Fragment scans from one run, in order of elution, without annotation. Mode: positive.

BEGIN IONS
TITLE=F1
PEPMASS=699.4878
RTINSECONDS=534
699.4877 999
697.9769 5
697.4764 14
696.4567 7
563.3831 8
505.3415 7
447.2976 10
389.2554 6
349.1888 11
311.3021 8
233.1780 6
226.9550 6
186.1285 5
175.1360 9
117.0938 12
END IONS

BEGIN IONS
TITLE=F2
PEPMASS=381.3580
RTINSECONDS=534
381.3584 692
233.2305 128
213.1679 136
201.1676 138
185.1395 132
173.1366 318
161.1331 164
159.1198 809
157.1047 378
147.1195 903
146.1081 162
145.1036 999
135.1205 251
133.1022 470
131.0878 255
121.1029 222
117.0717 223
107.0890 316
105.0718 390
95.0885 254
91.0560 274
81.0714 373
END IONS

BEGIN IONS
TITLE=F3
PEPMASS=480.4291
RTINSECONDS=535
480.4256 554
477.3439 53
464.4193 50
463.4205 354
462.4173 999
END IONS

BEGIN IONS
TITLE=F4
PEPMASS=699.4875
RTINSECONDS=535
699.4877 999
697.4735 8
696.4830 6
621.4277 7
563.3809 5
505.3441 9
447.3011 9
389.2562 10
186.1269 5
175.1355 7
157.1067 5
117.0934 11
END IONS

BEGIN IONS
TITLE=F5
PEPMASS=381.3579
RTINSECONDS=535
381.3597 751
255.2141 135
199.1511 175
185.1354 127
175.1492 119
173.1351 465
161.1352 144
159.1198 999
157.1035 182
149.1338 138
147.1189 526
145.1035 924
133.1007 294
131.0864 303
119.0883 159
117.0730 118
109.1039 211
107.0872 323
105.0714 238
95.0871 274
93.0713 183
81.0721 168
END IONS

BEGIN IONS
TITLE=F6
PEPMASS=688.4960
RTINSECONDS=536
686.9557 317
686.4731 498
685.4738 517
680.4686 213
679.4724 535
621.4312 456
563.3845 654
505.3436 857
503.3242 270
448.3062 304
447.2994 999
389.2558 870
371.2446 316
331.2143 332
313.2037 372
233.1788 439
186.1270 236
175.1351 751
157.1221 283
157.1071 257
117.0931 934
115.0752 198
END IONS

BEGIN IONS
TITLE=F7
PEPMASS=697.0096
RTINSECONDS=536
695.4782 894
695.4185 169
694.5827 177
694.4708 880
693.4669 999
679.4674 212
621.4232 273
564.3890 159
563.3812 436
506.3532 256
505.3431 503
447.3015 408
390.2595 154
389.2590 455
331.2135 213
313.2017 192
233.1790 233
186.1276 195
175.1364 462
157.1265 194
157.1065 200
117.0924 523
END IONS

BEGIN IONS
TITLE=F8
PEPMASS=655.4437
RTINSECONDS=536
655.4442 999
653.5944 15
653.4416 132
652.9345 26
652.7665 14
652.4368 80
651.9240 11
633.4425 13
632.9401 26
632.4401 62
621.4260 12
619.4297 11
465.3354 11
361.2436 11
337.1115 22
312.3107 16
306.1735 12
305.1623 32
197.1578 18
191.1114 10
87.0464 14
END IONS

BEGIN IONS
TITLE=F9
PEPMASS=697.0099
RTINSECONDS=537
695.4782 603
694.5857 115
694.4693 909
693.4647 999
679.4705 146
621.4294 177
563.3852 192
506.3523 135
505.3441 387
448.3022 85
447.2991 353
437.2261 107
389.2570 319
371.2479 76
331.2120 175
313.2042 94
233.1795 99
186.1286 166
175.1352 176
157.1064 158
117.0928 300
99.0835 79
END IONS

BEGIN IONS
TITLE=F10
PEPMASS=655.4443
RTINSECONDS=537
655.4451 999
653.7474 13
653.4432 125
652.9415 27
652.5922 17
652.4479 91
652.0962 15
638.4218 14
633.4567 21
632.9415 44
632.4328 44
563.3851 12
505.3325 19
305.1551 26
211.0948 18
173.0806 20
87.0429 16
END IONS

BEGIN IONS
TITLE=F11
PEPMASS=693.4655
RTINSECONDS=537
693.4645 999
691.4545 237
690.6221 30
690.4832 64
689.9716 29
679.4666 53
621.4272 54
563.3856 67
506.3529 54
505.3533 186
503.3336 32
447.2999 95
437.2196 87
389.2587 94
331.2185 33
313.2003 33
233.1782 36
211.0972 36
186.1258 29
175.1348 77
157.1052 44
117.0934 98
END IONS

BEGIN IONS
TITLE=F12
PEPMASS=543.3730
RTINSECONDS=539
543.3733 999
541.8517 19
541.4150 146
541.3589 71
540.4149 29
476.3092 19
421.3339 33
420.3912 22
243.0976 18
200.9548 29
184.8950 21
171.1177 19
END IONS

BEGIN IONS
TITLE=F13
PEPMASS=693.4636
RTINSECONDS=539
693.4692 999
691.9579 161
691.4868 502
691.4702 471
690.5306 129
690.4807 163
689.9613 115
679.4675 109
622.4295 84
621.4241 120
564.3904 100
563.3816 180
506.3401 95
505.3388 255
447.2972 250
437.2197 108
389.2567 218
331.2146 155
313.2012 105
186.1280 134
175.1360 136
117.0915 200
END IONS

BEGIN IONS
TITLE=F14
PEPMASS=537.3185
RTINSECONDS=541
537.3195 999
535.4826 79
535.3987 81
535.3312 32
534.4738 140
534.4041 42
184.8897 26
166.0927 26
163.0766 22
END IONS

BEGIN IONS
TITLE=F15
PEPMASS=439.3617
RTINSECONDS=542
439.3635 999
437.4012 38
436.4033 64
421.3568 29
301.2172 40
287.2418 44
269.2278 36
233.1939 24
205.1622 29
191.1824 26
175.1519 22
163.1137 33
149.1341 22
149.0986 70
137.1339 43
135.1190 37
133.1034 33
123.1183 38
121.1032 28
119.0880 32
111.1185 24
95.0867 49
END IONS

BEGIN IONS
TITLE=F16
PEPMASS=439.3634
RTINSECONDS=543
439.3634 999
437.3995 80
436.3995 127
421.3526 60
327.2303 61
301.2194 51
287.2420 69
234.1955 35
233.1923 41
233.1607 64
205.1596 31
191.1819 30
189.1698 41
177.1306 62
161.0562 44
149.0985 79
147.1211 57
137.1365 37
135.1188 36
121.1022 36
109.1039 29
95.0886 46
END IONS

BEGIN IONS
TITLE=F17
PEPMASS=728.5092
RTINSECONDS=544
728.5080 999
726.8547 27
726.5121 86
726.4183 9
726.1777 132
725.9832 24
725.8436 184
725.5001 169
725.4095 22
724.9805 107
600.4402 12
599.4367 14
505.3414 11
447.3047 8
389.2549 11
186.1279 9
175.1366 15
157.1064 9
117.0925 8
END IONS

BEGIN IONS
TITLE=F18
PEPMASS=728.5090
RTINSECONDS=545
728.5087 999
726.8448 19
726.5110 45
726.1776 91
725.9792 18
725.8423 120
725.5025 111
725.4041 9
724.9787 65
724.4728 10
679.4684 5
621.4294 8
599.4399 12
563.3825 8
505.3396 7
447.3005 9
389.2589 6
233.1798 6
186.1255 8
175.1352 11
157.1255 6
117.0930 15
END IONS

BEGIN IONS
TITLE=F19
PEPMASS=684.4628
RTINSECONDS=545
684.4635 999
682.4958 22
681.9508 51
681.4526 108
680.9528 96
680.4483 12
662.4589 22
661.9603 49
661.4557 25
563.3768 12
505.3415 10
447.2971 8
87.0456 16
END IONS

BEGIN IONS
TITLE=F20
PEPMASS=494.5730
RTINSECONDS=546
494.5738 999
492.3845 29
491.3576 36
476.4333 58
270.3229 23
235.1353 65
END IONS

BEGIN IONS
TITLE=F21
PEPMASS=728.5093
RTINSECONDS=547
728.5085 999
726.5138 22
726.1769 35
725.9829 9
725.8419 46
725.5039 50
724.9811 27
679.4693 8
621.4262 8
599.4383 5
563.3832 9
505.3409 9
447.2982 11
389.2551 10
295.0129 5
186.1270 7
175.1362 8
117.0926 11
END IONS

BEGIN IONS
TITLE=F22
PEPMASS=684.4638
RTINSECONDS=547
684.4639 999
682.9487 13
682.6006 9
682.5320 34
682.4590 35
681.9474 33
681.5722 12
681.4553 109
680.9543 146
662.4576 13
661.9630 37
661.4574 49
648.4693 11
632.4335 8
621.4154 8
505.3356 8
447.2961 8
389.2535 9
310.2505 9
295.0070 9
117.0943 10
87.0452 10
END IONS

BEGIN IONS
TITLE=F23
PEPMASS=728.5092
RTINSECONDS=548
728.5090 999
726.5103 11
726.1795 22
725.8443 32
725.5063 36
724.9763 10
679.4695 5
621.4247 7
563.3829 8
505.3419 9
447.3020 9
389.2575 8
175.1359 7
117.0933 9
END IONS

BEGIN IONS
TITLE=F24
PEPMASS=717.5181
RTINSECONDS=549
715.5440 323
715.4902 207
684.4688 170
680.4644 313
679.4673 321
622.4315 192
621.4297 459
564.3856 262
563.3828 614
506.3448 248
505.3407 618
448.3041 297
447.3001 936
389.2585 999
371.2468 198
331.2129 354
313.2031 364
233.1770 252
186.1271 331
175.1357 767
157.1057 329
117.0929 770
END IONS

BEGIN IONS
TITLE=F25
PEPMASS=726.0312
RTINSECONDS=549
724.4779 999
724.4123 468
723.5234 154
723.4668 166
723.4028 783
679.4697 234
621.4282 385
564.3906 152
563.3819 446
506.3452 183
505.3401 408
447.2993 558
389.2574 495
331.2166 205
313.2031 174
244.1680 158
233.1790 241
186.1266 185
175.1352 474
157.1217 161
157.1089 162
117.0932 398
END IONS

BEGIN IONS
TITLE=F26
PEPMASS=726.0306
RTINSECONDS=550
724.4794 744
724.4056 504
723.4023 999
680.4731 189
679.4705 403
667.3414 171
621.4261 496
563.3837 601
506.3509 211
505.3391 626
447.2992 803
389.2557 616
371.2416 184
331.2139 246
313.2067 204
233.1788 318
186.1263 306
175.1352 501
157.1224 208
157.1059 266
117.0925 491
115.0775 174
END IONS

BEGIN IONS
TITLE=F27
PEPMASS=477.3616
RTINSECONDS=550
477.3621 999
475.8218 30
475.4052 28
475.3170 24
462.4134 28
362.1982 32
305.1317 25
END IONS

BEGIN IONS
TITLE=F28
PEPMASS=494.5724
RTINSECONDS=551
494.5741 999
492.3835 32
491.4475 15
491.3766 78
477.4214 18
418.2632 16
362.2001 31
270.3207 20
226.9570 22
158.9667 22
END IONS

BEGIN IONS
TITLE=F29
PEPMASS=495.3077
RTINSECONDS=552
495.3067 999
493.3917 6
493.3389 7
492.3862 7
476.4319 5
184.8901 5
158.9666 13
END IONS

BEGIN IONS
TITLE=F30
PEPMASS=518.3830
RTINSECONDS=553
474.3287 112
473.3250 325
418.2646 168
417.2613 551
362.2012 235
361.1985 999
305.1347 215
END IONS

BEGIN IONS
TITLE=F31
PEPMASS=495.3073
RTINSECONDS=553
495.3074 999
476.4302 6
363.2042 5
226.9539 7
158.9684 15
90.9785 8
END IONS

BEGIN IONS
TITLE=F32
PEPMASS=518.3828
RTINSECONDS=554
474.3276 87
473.3245 250
418.2647 180
417.2615 506
362.2021 254
361.1984 999
306.1385 54
305.1357 208
END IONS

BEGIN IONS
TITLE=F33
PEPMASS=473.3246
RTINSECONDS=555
471.3479 58
418.2661 78
417.2580 346
362.1983 280
361.1973 999
306.1356 109
305.1344 527
249.0733 110
229.1045 42
184.8883 51
106.0510 51
END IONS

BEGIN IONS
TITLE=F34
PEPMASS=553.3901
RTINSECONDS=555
553.3906 999
551.6384 49
551.5109 18
551.4346 25
551.3376 18
550.6367 92
550.4658 18
550.4114 12
534.4812 11
382.4112 17
277.2192 16
236.2390 12
226.9554 20
184.8961 12
158.9658 14
155.1099 10
97.1043 11
90.9790 11
END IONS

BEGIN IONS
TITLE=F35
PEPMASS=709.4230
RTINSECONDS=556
709.4248 999
707.4976 591
707.4089 687
707.3030 55
706.9820 283
706.8276 42
706.4783 519
706.4033 48
706.1559 32
705.9423 30
690.4809 72
654.3562 46
653.3625 57
651.3405 92
577.2733 52
227.1322 32
157.1240 34
117.0909 44
115.0768 32
END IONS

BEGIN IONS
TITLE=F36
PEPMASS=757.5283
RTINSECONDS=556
757.5295 999
755.5677 31
755.5245 30
754.5172 55
753.9985 14
728.4993 9
679.4706 8
621.4181 6
563.3837 10
505.3420 7
482.7645 5
389.2581 9
226.9548 11
186.1297 6
175.1377 9
157.1027 6
117.0923 11
END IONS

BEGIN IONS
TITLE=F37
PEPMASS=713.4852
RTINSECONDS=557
713.4848 999
711.5488 38
711.4993 32
711.4581 25
710.4775 24
710.4288 20
710.3679 10
709.9704 22
691.4772 15
690.9877 30
690.4785 37
679.4622 19
621.4295 13
563.3869 14
505.3403 13
447.3004 12
389.2528 10
226.9585 13
186.1261 11
175.1332 12
117.0931 19
87.0463 17
END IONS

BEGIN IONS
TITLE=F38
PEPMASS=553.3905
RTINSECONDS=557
553.3895 999
551.6372 43
551.5921 14
551.4327 29
551.3371 37
550.6346 118
550.4703 15
534.4757 16
236.2385 14
226.9551 21
216.9292 19
184.8911 28
129.9893 14
90.9798 19
END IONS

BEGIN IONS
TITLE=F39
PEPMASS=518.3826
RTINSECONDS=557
516.8801 141
516.5174 186
516.4615 102
516.3853 241
417.2577 207
361.1967 280
262.1524 122
261.1498 999
184.8908 265
158.9688 154
END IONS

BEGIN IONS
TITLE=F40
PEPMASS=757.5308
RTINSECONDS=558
757.5303 999
755.5747 12
755.5226 7
754.5568 6
754.4969 6
621.4333 6
563.3829 9
505.3405 7
447.2984 12
389.2573 9
233.1791 6
186.1280 6
175.1369 10
157.1069 6
117.0928 11
END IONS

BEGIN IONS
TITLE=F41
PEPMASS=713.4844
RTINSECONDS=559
713.4850 999
711.5506 40
710.5598 10
710.4562 24
709.9746 19
691.4885 11
690.9879 24
690.4835 35
679.4633 10
677.4816 9
643.4422 7
505.3403 10
496.3369 9
467.3138 11
414.3048 10
413.2958 8
389.2641 8
226.9552 12
175.1333 7
117.0932 11
99.0838 8
87.0451 10
END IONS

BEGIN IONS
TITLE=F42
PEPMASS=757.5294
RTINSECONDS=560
757.5294 999
755.5769 6
737.5141 5
679.4673 8
621.4261 9
563.3849 10
505.3413 10
447.2979 12
389.2556 11
186.1270 7
175.1354 8
117.0934 10
END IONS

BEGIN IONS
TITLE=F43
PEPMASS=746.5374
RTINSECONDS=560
743.5164 248
737.5084 404
726.1758 259
725.8423 281
725.5091 357
713.4790 271
679.4742 458
621.4301 537
564.3867 251
563.3838 854
506.3499 275
505.3419 844
448.3037 237
447.2992 999
389.2572 706
331.2137 343
313.2018 301
233.1786 224
186.1254 342
175.1355 842
157.1060 564
117.0924 866
END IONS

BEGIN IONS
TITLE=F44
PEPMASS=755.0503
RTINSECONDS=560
753.5489 525
753.4971 406
752.5327 321
751.5225 391
737.5095 498
679.4698 533
621.4255 793
564.3879 252
563.3834 853
506.3442 274
505.3410 799
448.3001 271
447.2970 999
390.2591 248
389.2565 836
331.2146 339
313.2023 233
233.1784 359
186.1260 496
175.1363 695
157.1064 388
117.0929 709
END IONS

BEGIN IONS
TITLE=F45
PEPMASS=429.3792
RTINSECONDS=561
429.3791 999
412.3693 89
411.3671 244
394.3604 34
393.3569 113
253.1978 42
226.9565 55
177.1277 38
175.1143 124
163.1134 33
161.0986 36
159.1175 49
158.9660 70
157.1029 76
147.1179 49
145.1031 48
135.1169 48
131.0878 34
109.1017 42
95.0865 76
90.9785 42
81.0706 72
END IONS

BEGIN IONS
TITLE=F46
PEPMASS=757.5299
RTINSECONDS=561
757.5295 999
755.5702 6
679.4680 5
621.4259 8
563.3859 8
505.3419 10
447.2997 12
389.2565 8
175.1357 8
117.0932 7
END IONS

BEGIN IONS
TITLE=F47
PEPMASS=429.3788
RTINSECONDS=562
429.3787 999
412.3739 72
411.3672 187
393.3559 105
271.2092 37
253.1961 46
189.1300 38
175.1139 106
173.1332 42
161.0988 38
159.1199 80
158.9666 56
157.1034 67
147.1200 64
145.1034 42
135.1182 47
133.1031 48
123.1190 34
121.1030 34
109.1025 56
95.0867 78
81.0714 37
END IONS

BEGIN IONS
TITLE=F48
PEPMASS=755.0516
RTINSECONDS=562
753.5131 340
752.5364 311
751.5185 336
737.5117 463
680.4728 277
679.4677 623
622.4242 309
621.4255 714
564.3870 252
563.3831 839
506.3456 371
505.3415 849
447.2989 999
389.2556 825
331.2152 300
313.2017 268
233.1761 310
186.1279 535
175.1351 741
157.1223 260
157.1055 409
117.0926 704
END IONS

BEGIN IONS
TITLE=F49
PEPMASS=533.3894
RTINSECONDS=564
533.3882 999
531.3939 291
530.3864 17
158.9665 29
129.9886 19
90.9771 16
END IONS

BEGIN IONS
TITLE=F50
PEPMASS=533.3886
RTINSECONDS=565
533.3888 999
531.3939 205
530.3873 10
530.3408 9
375.2116 22
226.9576 13
158.9625 9
END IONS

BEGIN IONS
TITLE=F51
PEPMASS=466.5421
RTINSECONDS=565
466.5403 999
464.4300 78
463.4247 24
242.2881 15
END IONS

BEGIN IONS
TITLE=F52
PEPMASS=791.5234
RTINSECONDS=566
789.5802 74
789.5484 66
788.5532 93
788.0574 88
787.5656 93
759.5414 55
759.0332 169
758.5336 519
758.0311 913
757.5292 999
757.0247 47
756.5197 55
605.5651 45
226.9540 82
END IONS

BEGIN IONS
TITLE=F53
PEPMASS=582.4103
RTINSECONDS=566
582.4109 999
580.4653 32
580.4176 58
580.3604 20
579.5216 8
579.4271 28
579.3488 9
343.2263 11
264.2682 9
262.2591 11
260.2039 8
252.8765 8
226.9556 14
158.9687 13
109.1033 9
END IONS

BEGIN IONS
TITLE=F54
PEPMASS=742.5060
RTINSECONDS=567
742.5071 999
740.5794 57
740.5139 33
740.0031 17
739.5739 112
739.4169 13
737.5020 20
725.4990 29
720.0037 13
719.4915 30
679.4648 24
621.4249 17
543.4102 14
505.3310 16
447.2979 21
389.2586 27
265.9677 17
233.1837 15
200.9553 26
175.1347 20
117.0925 21
87.0466 15
END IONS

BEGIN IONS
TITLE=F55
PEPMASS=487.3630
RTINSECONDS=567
487.3659 999
485.3680 51
431.2800 60
376.2166 74
375.2138 425
320.1490 43
319.1477 154
263.0876 49
226.9545 31
216.9287 44
158.9666 35
END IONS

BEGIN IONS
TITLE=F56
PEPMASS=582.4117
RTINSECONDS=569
582.4114 999
580.6914 9
580.4324 26
579.5342 6
579.4295 30
298.3165 8
264.2732 16
262.2539 8
242.9289 7
226.9572 9
184.9006 6
173.1542 8
158.9663 15
115.1140 9
90.9749 9
END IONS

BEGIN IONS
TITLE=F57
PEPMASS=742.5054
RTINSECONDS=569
742.5067 999
740.5815 32
740.5195 20
739.5742 58
739.5193 31
737.5068 9
725.8411 9
725.5182 7
720.5109 12
720.0015 22
719.5071 26
679.4694 9
563.3809 10
505.3443 9
475.2838 7
447.2997 9
389.2590 8
265.9659 9
226.9538 12
175.1362 8
117.0930 7
87.0457 18
END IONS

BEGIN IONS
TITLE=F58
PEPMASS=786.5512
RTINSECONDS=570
786.5513 999
784.6054 12
784.5479 6
783.6008 23
783.5483 8
757.5302 5
737.5046 5
680.4705 5
679.4736 7
621.4258 11
563.3790 7
505.3400 11
447.3004 15
389.2585 8
186.1302 6
175.1357 9
117.0916 9
END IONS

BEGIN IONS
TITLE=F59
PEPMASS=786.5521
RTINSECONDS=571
786.5510 999
783.6066 9
737.5076 5
679.4731 8
621.4280 11
563.3813 10
505.3409 13
447.2977 14
389.2560 12
233.1772 5
175.1352 8
117.0929 9
END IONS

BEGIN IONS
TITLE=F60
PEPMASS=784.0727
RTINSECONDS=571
781.5715 410
780.4677 441
737.5094 436
680.4800 291
679.4712 590
622.4297 390
621.4271 711
563.3840 643
506.3356 254
505.3408 999
448.3042 291
447.2987 861
389.2557 875
331.2123 328
244.1679 266
233.1785 503
215.1468 296
186.1273 528
175.1358 758
157.1246 368
157.1071 410
117.0925 867
END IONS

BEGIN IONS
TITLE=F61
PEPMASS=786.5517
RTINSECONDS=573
786.5518 999
679.4691 7
621.4276 9
563.3841 10
505.3413 12
447.3008 11
389.2573 9
186.1275 7
175.1364 6
117.0935 6
END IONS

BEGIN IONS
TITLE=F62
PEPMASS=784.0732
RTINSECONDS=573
781.5908 283
780.4681 255
737.5095 509
680.4677 258
679.4670 714
622.4272 331
621.4257 961
564.3890 330
563.3843 948
505.3422 987
448.3008 275
447.3007 999
389.2569 842
313.2029 333
233.1791 352
215.1494 283
186.1271 611
175.1344 551
157.1228 273
157.1082 341
117.0933 640
99.0815 249
END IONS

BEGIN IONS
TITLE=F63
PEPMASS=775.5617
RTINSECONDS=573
772.5396 199
737.5089 442
680.4822 189
679.4705 483
622.4293 178
621.4274 566
564.3867 203
563.3844 678
506.3461 296
505.3424 715
448.3048 292
447.2990 979
389.2584 999
371.2450 191
331.2139 327
313.2033 296
233.1783 284
186.1262 417
175.1361 648
157.1230 384
157.1059 426
117.0923 729
END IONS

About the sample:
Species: Homo sapiens
Mass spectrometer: impact
Material: feces
Clinical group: type 1 diabetes
Extract: methanol-water (1:1)
Method: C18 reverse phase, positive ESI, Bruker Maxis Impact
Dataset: SEED Grants - - Fecal
